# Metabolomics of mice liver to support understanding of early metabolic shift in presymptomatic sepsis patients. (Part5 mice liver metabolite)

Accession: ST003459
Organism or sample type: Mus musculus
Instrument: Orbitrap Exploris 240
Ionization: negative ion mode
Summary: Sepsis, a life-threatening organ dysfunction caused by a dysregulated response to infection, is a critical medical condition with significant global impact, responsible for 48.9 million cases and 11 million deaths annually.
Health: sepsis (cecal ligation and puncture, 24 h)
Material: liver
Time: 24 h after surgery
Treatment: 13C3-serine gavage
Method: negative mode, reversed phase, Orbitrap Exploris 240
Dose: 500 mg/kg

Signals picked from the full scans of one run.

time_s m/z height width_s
70 233.971 1.3e5 3
70 236.078 7.9e4 3
70 223.900 6.2e4 5
70 189.981 5.4e4 3
70 127.051 3.5e5 3
70 449.109 2.5e5 3
70 274.141 1.7e5 5
70 198.061 1.1e5 3
71 258.979 2.8e5 2
71 225.099 1.9e5 3
71 576.076 1.6e5 4
71 182.997 1.2e5 3
71 299.919 9.3e4 5
71 159.030 8.1e4 3
72 202.084 3.3e5 2
72 163.025 3.3e5 4
72 91.004 1.2e5 5
72 255.110 7.9e4 3
72 75.009 3.9e5 3
72 189.052 3.6e5 3
72 131.083 2.1e5 3
72 292.085 1.3e5 2
72 171.041 1.1e5 4
72 399.095 9.9e4 4
72 168.051 7.3e4 2
72 184.073 5.9e4 3
73 382.104 3.8e5 3
73 151.077 3.5e5 3
73 366.109 2.9e5 3
73 245.971 2.7e5 3
73 113.024 2.7e5 4
73 286.974 2.2e5 3
73 379.069 2.0e5 2
73 246.073 2.0e5 3
73 319.985 1.7e5 3
73 338.078 1.6e5 3
73 403.149 1.2e5 3
73 346.011 1.1e5 3
73 264.041 1.1e5 3
73 315.081 9.8e4 3
73 259.963 9.2e4 3
73 191.037 9.1e4 3
73 85.030 7.2e4 8
74 119.035 3.7e5 6
74 71.014 3.6e5 3
74 101.024 3.1e5 5
74 300.040 3.0e5 3
74 161.046 2.2e5 5
74 135.030 2.2e5 5
74 347.019 1.9e5 3
74 275.125 1.9e5 3
74 259.105 1.8e5 5
74 275.045 1.5e5 2
74 316.739 1.3e5 2
74 143.035 1.2e5 5
74 131.035 8.1e4 4
74 211.082 8.0e4 3
74 273.979 6.0e4 3
74 379.021 5.7e4 3
74 228.799 1.4e5 3
74 260.137 1.3e5 5
74 235.942 1.1e5 4
74 217.048 1.1e5 3
74 275.054 8.1e4 3
74 181.072 7.9e4 3
74 242.052 5.4e4 5
75 305.918 3.2e5 5
75 187.038 2.1e5 3
75 339.898 1.5e5 2
75 341.895 1.3e5 2
75 247.058 1.0e5 3
75 339.838 1.0e5 2
75 189.035 7.3e4 3
75 102.934 6.8e4 34
75 229.047 6.7e4 3
75 239.881 5.7e4 3
75 387.117 5.4e4 5
76 124.007 3.7e5 4
76 151.061 3.4e5 3
76 209.067 3.2e5 4
76 247.041 2.3e5 3
76 339.110 1.7e5 3
76 397.116 1.2e5 3
76 197.067 1.1e5 3
76 239.949 1.0e5 3
76 277.923 7.8e4 2
76 277.973 7.5e4 6
76 265.054 7.4e4 3
76 237.883 6.7e4 3
76 313.950 6.0e4 4
76 323.060 3.7e5 4
76 260.089 2.8e5 5
76 308.099 2.8e5 3
76 159.870 1.8e5 3
76 194.104 1.6e5 3
76 162.077 1.2e5 3
76 230.126 6.6e4 3
78 174.088 3.0e5 3
78 125.873 2.8e5 4
78 267.945 2.7e5 5
78 197.808 2.6e5 5
78 131.083 2.3e5 3
78 195.811 2.2e5 3
78 333.932 2.0e5 3
78 207.837 2.0e5 3
78 205.840 1.8e5 3
78 293.013 1.3e5 3
78 335.929 1.3e5 3
78 272.054 1.3e5 3
78 199.805 1.2e5 3
78 275.002 9.9e4 3
78 350.070 9.3e4 3
78 269.942 8.5e4 4
78 161.850 7.1e4 3
78 297.955 7.0e4 3
78 309.969 6.2e4 3
78 100.040 5.6e4 4
78 236.078 5.4e4 3
78 237.934 2.9e5 3
78 247.963 2.0e5 4
78 339.838 1.1e5 10
78 239.931 1.0e5 3
78 183.848 9.4e4 10
78 257.819 9.0e4 6
78 357.104 8.9e4 3
78 214.997 7.9e4 3
78 185.845 7.6e4 10
78 293.969 6.3e4 3
78 189.858 6.3e4 10
78 265.015 5.3e4 3
79 149.046 1.7e5 3
79 195.045 6.3e4 3
80 216.099 3.9e5 3
80 175.072 3.8e5 3
80 233.078 3.6e5 3
80 308.971 2.4e5 5
80 266.088 1.9e5 3
80 344.948 1.7e5 5
80 319.000 1.4e5 5
80 283.939 1.2e5 4
80 155.002 6.6e4 2
80 384.073 6.6e4 4
80 382.921 6.3e4 5
80 168.836 5.8e4 6
80 152.996 5.6e4 3
80 459.024 5.4e4 3
80 311.884 3.2e5 3
80 110.985 3.2e5 3
80 102.949 2.9e5 7
80 274.919 1.3e5 3
80 345.864 1.1e5 3
80 290.172 9.6e4 3
80 347.861 9.3e4 3
80 230.151 8.7e4 3
80 310.895 8.0e4 3
80 284.948 7.8e4 3
80 495.001 7.3e4 3
80 254.986 7.2e4 3
80 154.947 7.1e4 56
80 380.924 6.7e4 5
80 361.010 5.2e4 3
81 368.059 3.8e5 3
81 110.976 2.2e5 3
81 346.944 1.1e5 5
81 255.822 8.7e4 6
82 215.905 1.8e5 2
82 114.031 1.2e5 3
82 179.928 1.1e5 2
82 217.902 1.1e5 2
82 274.070 1.0e5 2
82 274.152 9.4e4 3
82 97.004 6.8e4 3
82 254.935 5.5e4 3
82 140.010 5.4e4 3
82 300.040 3.7e5 3
82 166.029 1.6e5 3
82 313.953 1.1e5 3
82 202.084 1.1e5 3
82 315.950 7.7e4 3
82 238.093 6.3e4 3
82 189.957 6.1e4 3
82 288.132 5.5e4 3
83 215.160 3.7e5 3
83 145.062 2.7e5 7
83 152.120 1.7e5 3
83 273.121 1.7e5 3
83 126.881 1.2e5 6
83 105.019 1.1e5 3
83 170.871 1.0e5 6
83 136.910 9.1e4 5
83 128.878 8.6e4 6
83 334.011 7.7e4 3
83 172.868 7.5e4 6
83 323.982 6.6e4 3
83 246.955 6.5e4 2
83 306.028 5.6e4 3
84 558.065 2.6e5 4
84 246.110 1.9e5 3
84 215.067 7.3e4 4
85 127.870 3.3e5 3
